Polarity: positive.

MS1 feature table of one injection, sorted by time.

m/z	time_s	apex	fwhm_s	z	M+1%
577.368	210	8.6e3	2	2	57
610.575	210	4.0e3	3	2	41
579.844	210	3.2e3	2	2	55
813.429	210	3.0e3	2	3	145
331.209	210	9.9e3	4	-	-
236.999	210	3.2e3	22	-	-
610.825	210	2.9e3	2	-	-
282.903	211	4.4e3	13	-	-
183.077	211	3.7e3	2	-	-
88.953	211	1.7e4	2	-	-
198.940	211	1.4e4	160	-	-
318.877	211	9.5e3	1	-	-
231.910	211	7.7e3	5	-	-
280.097	211	7.6e3	1	-	-
100.111	211	3.3e3	1	-	-
204.889	211	2.4e3	199	-	-
98.985	211	5.6e3	2	-	-
90.526	211	5.5e3	115	-	-
873.768	211	4.0e3	2	-	-
524.666	211	3.8e3	2	-	-
271.916	211	3.3e3	36	-	-
641.591	211	2.5e3	2	2	45
245.917	211	2.5e3	4	-	-
641.337	211	2.4e3	2	2	77
645.841	212	2.0e4	2	2	111
599.379	212	1.2e4	2	2	54
860.786	212	1.0e4	2	3	154
655.580	212	6.5e3	2	-	-
655.329	212	4.2e3	3	2	103
524.865	212	2.7e3	2	-	-
868.448	212	2.7e3	2	-	-
874.103	212	2.6e3	2	-	-
656.082	212	2.5e3	2	-	-
601.853	212	3.9e3	2	1	23
558.814	212	2.4e3	2	-	-
193.130	213	5.2e3	2	-	-
621.392	213	1.3e4	2	2	57
623.870	213	4.4e3	2	2	55
678.973	214	1.8e4	2	-	-
678.372	214	1.4e4	2	1	30
847.710	214	1.3e4	2	1	59
686.364	214	7.0e3	3	-	-
686.161	214	6.9e3	2	-	-
857.701	214	5.4e3	2	-	-
857.446	214	4.9e3	2	2	62
686.562	214	4.8e3	2	-	-
685.960	214	4.3e3	3	-	-
815.441	214	2.9e3	3	-	-
815.188	214	2.8e3	2	2	85
174.185	214	2.6e3	2	-	-
144.982	214	2.5e3	3	-	-
853.458	214	2.5e3	2	-	-
857.192	214	2.4e3	2	1	78
786.915	214	2.4e3	3	2	78
679.175	214	9.6e3	2	-	-
648.766	214	3.2e3	2	2	64
245.914	214	2.4e3	2	-	-
787.167	214	2.3e3	2	-	-
643.406	214	1.5e4	2	2	49
645.884	214	6.0e3	2	2	56
836.443	214	2.5e3	2	-	-
381.124	215	7.6e3	2	-	-
209.203	215	3.1e3	3	-	-
786.597	215	2.7e3	6	-	-
665.418	216	1.5e4	2	2	66
449.624	216	3.8e3	2	3	75
443.948	216	2.9e3	2	3	77
695.881	216	1.8e4	2	2	73
706.871	216	6.4e3	2	2	78
231.907	216	6.1e3	35	-	-
667.896	216	4.7e3	2	2	69
714.855	216	7.3e3	2	2	75
476.907	216	7.2e3	2	3	81
613.343	216	5.5e3	2	2	65
733.829	216	2.5e3	2	2	75
687.432	217	1.7e4	2	2	66
464.300	217	7.3e3	2	3	65
236.168	217	6.3e3	4	1	19
458.622	217	3.9e3	2	3	62
465.948	217	3.6e3	2	3	77
149.060	217	1.7e4	2	1	9
217.104	217	1.2e4	3	-	-
199.130	217	6.2e3	2	-	-
689.909	217	5.9e3	2	2	64
295.049	218	5.8e3	3	-	-
245.917	218	2.5e3	6	-	-
118.066	218	8.0e3	3	-	-
646.573	218	2.5e3	3	-	-
709.445	218	1.7e4	2	2	70
478.975	218	9.3e3	2	3	61
711.921	218	5.3e3	2	2	75
480.627	218	4.5e3	2	3	83
703.575	218	4.5e3	21	-	-
473.633	219	2.9e3	2	-	-
168.023	219	2.9e3	77	-	-
736.648	219	2.8e3	2	-	-
312.150	219	2.4e3	3	-	-
724.393	219	5.2e3	2	2	52
234.203	219	4.1e3	3	-	-
724.147	219	3.0e3	2	2	142
788.680	219	2.6e3	2	2	137
768.083	219	2.5e3	3	-	-
731.457	219	1.6e4	2	2	75
493.649	219	1.1e4	2	3	70
272.933	219	1.1e4	55	-	-
768.421	219	6.7e3	3	-	-
733.934	219	5.8e3	2	2	65
921.903	219	5.3e3	3	-	-
495.301	219	5.0e3	2	3	76
922.104	219	5.0e3	3	-	-
768.253	219	4.8e3	3	3	123
921.701	219	4.8e3	3	-	-
487.975	219	4.6e3	2	3	67
768.750	219	4.3e3	3	-	-
788.928	219	4.1e3	2	2	59
736.408	219	3.4e3	1	-	-
922.313	219	3.4e3	2	-	-
371.265	219	3.1e3	23	-	-
331.204	219	3.0e3	3	-	-
768.759	220	3.7e3	3	-	-
509.977	220	6.5e3	2	3	73
245.914	220	2.4e3	2	-	-
753.469	221	1.5e4	2	2	70
508.326	221	1.2e4	2	3	78
755.948	221	5.1e3	2	2	72
502.650	221	4.7e3	2	3	70
885.081	221	1.9e4	3	-	-
737.740	221	1.7e4	3	-	-
892.268	221	6.7e3	3	-	-
892.468	221	5.5e3	3	-	-
892.068	221	4.7e3	3	-	-
892.670	221	3.8e3	3	-	-
219.896	221	3.3e3	3	-	-
917.089	221	3.0e3	2	-	-
764.411	221	2.7e3	2	3	71
917.287	221	2.6e3	3	-	-
743.391	221	2.5e3	3	-	-
916.888	221	2.4e3	2	-	-
737.066	221	1.2e4	3	1	45
884.280	221	1.1e4	3	-	-
885.279	221	9.9e3	3	-	-
743.724	221	6.7e3	3	-	-
743.557	221	5.9e3	2	3	94
744.060	221	4.0e3	3	-	-
889.076	221	2.7e3	2	-	-
889.275	221	2.7e3	2	-	-
523.000	222	1.3e4	2	3	76
775.483	222	1.3e4	2	2	75
884.273	222	8.6e3	3	-	-
524.654	222	6.1e3	2	3	87
517.325	222	4.6e3	3	3	71
777.960	222	4.5e3	2	2	70
835.814	222	3.5e3	3	-	-
836.016	222	3.2e3	3	-	-
835.613	222	3.1e3	2	-	-
696.682	222	3.1e3	3	-	-
696.513	222	2.6e3	2	3	100
184.002	222	1.2e4	250	-	-
218.151	223	4.7e3	139	-	-
282.907	223	4.2e3	6	-	-
799.974	223	4.0e3	2	2	66
726.645	223	3.4e3	2	2	47
218.974	223	2.4e3	10	-	-
537.677	223	1.4e4	2	3	84
797.499	223	1.1e4	2	2	73
539.328	223	5.9e3	2	3	84
532.004	223	3.6e3	2	3	78
274.965	223	3.1e3	12	-	-
554.004	224	6.7e3	2	3	72
739.399	224	3.3e3	3	-	-
814.636	224	3.0e3	2	-	-
739.202	224	2.6e3	3	-	-
739.600	224	2.5e3	2	-	-
552.352	224	1.3e4	2	3	74
819.510	224	7.9e3	2	2	86
256.954	224	3.9e3	219	-	-
814.837	224	3.4e3	2	-	-
546.679	224	3.2e3	2	3	90
821.987	224	2.8e3	2	2	82
239.969	225	1.0e4	2	-	-
752.662	225	3.7e3	3	2	54
567.026	225	1.2e4	2	3	83
118.122	225	7.7e3	7	-	-
841.520	225	5.8e3	2	2	88
568.678	225	5.4e3	2	3	78
561.351	225	2.8e3	2	3	86
844.000	225	2.4e3	2	2	94
891.035	225	5.1e3	2	-	-
742.698	225	4.6e3	2	3	76
891.439	225	3.1e3	2	-	-
737.906	225	2.6e3	2	-	-
891.240	225	4.1e3	3	-	-
742.533	225	3.9e3	3	3	92
890.838	225	3.7e3	3	-	-
249.918	225	2.5e3	64	-	-
696.942	225	2.3e3	2	-	-
581.702	226	9.3e3	2	3	88
264.121	226	7.2e3	3	-	-
863.534	226	4.5e3	2	2	89
583.354	226	4.3e3	2	3	94
837.453	226	3.4e3	3	-	-
326.084	226	1.1e4	2	1	19
749.964	226	7.5e3	2	-	-
749.765	226	6.3e3	2	-	-
937.201	226	5.9e3	2	-	-
750.167	226	5.6e3	2	-	-
936.955	226	5.2e3	2	2	91
750.368	226	3.6e3	2	-	-
756.748	226	3.3e3	3	3	74
749.559	226	3.2e3	2	-	-
908.094	226	3.2e3	2	-	-
837.653	226	2.9e3	2	-	-
837.256	226	2.8e3	2	-	-
756.580	226	2.7e3	2	3	133
936.698	226	2.5e3	2	-	-
937.707	226	2.4e3	2	-	-
853.459	226	7.4e3	2	-	-
853.259	226	5.6e3	3	-	-
853.861	226	4.5e3	2	-	-
946.702	226	4.2e3	3	-	-
653.212	226	4.1e3	3	-	-
946.505	226	3.4e3	3	-	-
788.927	226	3.3e3	2	3	72
907.894	226	3.3e3	3	-	-
653.069	226	3.2e3	3	-	-
780.550	226	3.1e3	16	-	-
907.690	226	3.1e3	3	-	-
861.050	226	2.7e3	2	-	-
652.931	226	2.5e3	2	-	-
717.711	226	2.4e3	2	-	-
861.245	226	2.4e3	2	-	-
913.692	227	2.0e4	2	-	-
921.681	227	1.4e4	3	1	14
762.579	227	1.4e4	2	-	-
768.237	227	1.3e4	2	-	-
768.071	227	1.0e4	2	3	117
921.481	227	9.3e3	3	1	27
768.573	227	8.1e3	3	-	-
922.081	227	7.7e3	2	-	-
596.380	227	7.3e3	2	3	96
279.092	227	7.2e3	30	-	-
853.660	227	6.5e3	3	-	-
773.415	227	5.9e3	2	-	-
892.992	227	5.6e3	7	-	-
918.488	227	5.6e3	2	-	-
773.164	227	5.5e3	3	2	77
918.687	227	5.2e3	2	-	-
765.578	227	5.0e3	2	3	73
893.241	227	5.0e3	3	-	-
658.638	227	4.8e3	3	-	-
922.286	227	4.6e3	3	-	-
918.884	227	4.6e3	2	-	-
918.288	227	4.6e3	2	-	-
653.355	227	4.5e3	3	-	-
658.775	227	4.5e3	2	-	-
765.408	227	4.1e3	3	3	132
767.905	227	3.6e3	3	-	-
885.551	227	3.5e3	2	-	-
658.494	227	3.5e3	2	-	-
772.915	227	3.5e3	2	1	42
598.032	227	3.4e3	2	3	93
747.209	227	3.3e3	2	-	-
747.611	227	3.2e3	3	-	-
768.905	227	3.1e3	2	-	-
734.570	227	3.1e3	9	-	-
946.904	227	2.8e3	2	-	-
892.742	227	2.8e3	4	-	-
946.302	227	2.6e3	2	-	-
658.922	227	2.6e3	3	-	-
788.756	227	2.5e3	2	3	113
929.067	227	2.4e3	3	-	-
926.074	227	2.4e3	3	-	-
925.881	227	2.4e3	2	-	-
711.385	227	2.4e3	2	-	-
860.849	227	2.3e3	3	-	-
921.887	227	1.2e4	3	1	13
933.759	227	3.8e3	3	2	71
747.405	227	3.5e3	3	-	-
929.269	227	3.5e3	3	-	-
921.280	227	3.4e3	3	-	-
929.474	227	3.0e3	3	-	-
653.502	227	2.9e3	3	-	-
926.276	227	2.6e3	3	-	-
611.055	227	5.5e3	2	3	83
788.920	227	3.2e3	2	3	73
774.395	227	2.5e3	2	-	-
612.705	227	2.3e3	2	3	105
385.147	228	1.0e4	2	1	17
672.567	228	3.2e3	2	-	-
658.357	228	3.2e3	3	-	-
398.762	228	3.0e3	12	-	-
658.158	228	2.9e3	3	-	-
907.557	228	2.6e3	2	-	-
867.454	228	2.4e3	2	-	-
686.374	228	1.5e4	3	1	33
239.966	228	1.1e4	47	-	-
858.214	228	1.1e4	3	-	-
572.147	228	1.1e4	3	1	12
857.962	228	1.0e4	3	2	80
572.814	228	6.8e3	3	-	-
694.165	228	4.1e3	3	-	-
672.367	228	2.9e3	3	-	-
867.701	228	2.8e3	3	-	-
693.962	228	2.4e3	2	-	-
572.481	228	2.1e4	3	-	-
572.314	228	2.0e4	3	3	65
687.176	228	1.2e4	3	-	-
857.714	228	5.9e3	3	1	69
231.910	228	5.8e3	2	-	-
694.366	228	4.2e3	2	-	-
625.729	228	4.1e3	2	3	78
694.568	228	2.7e3	2	-	-
827.648	229	2.6e3	2	-	-
835.438	229	2.4e3	4	-	-
282.903	229	4.0e3	12	-	-
758.568	229	9.6e3	22	-	-
640.404	229	2.6e3	2	3	103
844.051	230	6.5e3	2	-	-
844.451	230	5.5e3	3	-	-
245.917	230	2.4e3	4	-	-
844.251	230	7.0e3	2	-	-
118.122	230	6.9e3	3	-	-
204.176	230	4.1e3	2	-	-
844.653	230	3.6e3	2	-	-
274.965	230	2.7e3	5	-	-
676.798	230	2.4e3	2	2	71
843.848	230	2.3e3	2	1	76
409.119	230	8.2e3	3	1	20
315.178	230	4.5e3	3	-	-
787.602	230	2.5e3	9	-	-
241.999	230	2.4e3	3	-	-
807.438	230	5.9e3	3	-	-
759.571	230	3.7e3	22	-	-
465.214	230	3.0e3	3	-	-
807.639	231	8.3e3	2	-	-
893.245	231	5.9e3	3	-	-
807.842	231	5.8e3	2	-	-
893.494	231	4.1e3	7	-	-
815.026	231	3.7e3	2	-	-
772.583	231	3.3e3	3	-	-
807.238	231	3.3e3	2	1	55
389.249	231	2.7e3	4	-	-
732.554	231	3.4e3	17	1	39
808.037	231	3.3e3	3	-	-
815.425	231	2.9e3	3	-	-
218.974	231	2.4e3	3	-	-
361.200	231	3.3e3	2	-	-
858.710	232	5.0e3	3	-	-
778.174	232	4.4e3	3	2	53
622.940	232	3.3e3	3	-	-
398.762	232	3.0e3	10	2	55
867.064	232	2.9e3	3	-	-
777.922	232	2.7e3	3	2	140
754.517	232	2.5e3	4	-	-
866.664	232	2.4e3	2	-	-
687.171	232	8.3e3	3	-	-
858.460	232	8.1e3	3	-	-
687.373	232	4.7e3	3	-	-
622.743	232	4.2e3	2	-	-
858.964	232	3.0e3	3	-	-
866.870	232	2.9e3	2	-	-
623.141	232	2.5e3	2	-	-
867.272	232	2.3e3	2	-	-
231.907	232	5.9e3	5	-	-
478.327	232	2.4e3	27	-	-
788.623	233	2.6e3	2	-	-
399.769	234	4.6e3	29	-	-
724.393	234	7.8e3	2	2	59
219.899	234	3.7e3	18	-	-
965.183	234	3.5e3	3	3	163
733.878	234	2.8e3	2	-	-
724.138	235	5.1e3	2	2	127
734.571	235	3.0e3	14	-	-
423.133	235	8.3e3	2	1	23
150.037	235	6.1e3	4	-	-
178.031	235	6.0e3	3	-	-
783.168	235	4.0e3	3	2	147
404.152	235	3.6e3	2	-	-
370.110	235	3.4e3	4	-	-
801.178	235	3.2e3	3	-	-
708.868	235	3.0e3	2	-	-
666.605	235	2.4e3	2	-	-
699.131	236	9.2e3	2	2	44
783.422	236	6.5e3	2	2	60
698.879	236	6.1e3	2	2	117
931.499	236	4.9e3	3	3	129
663.345	236	3.7e3	3	-	-
773.415	236	3.3e3	3	2	151
666.356	236	3.1e3	2	-	-
310.088	236	3.0e3	3	-	-
801.430	236	2.9e3	3	-	-
708.618	236	2.8e3	2	-	-
626.940	236	2.7e3	2	-	-
627.142	236	2.6e3	2	-	-
818.939	236	2.0e4	3	2	70
819.191	236	1.9e4	3	1	9
655.754	236	1.4e4	3	-	-
655.156	236	1.3e4	2	1	24
818.688	236	1.0e4	3	1	64
655.955	236	7.5e3	2	-	-
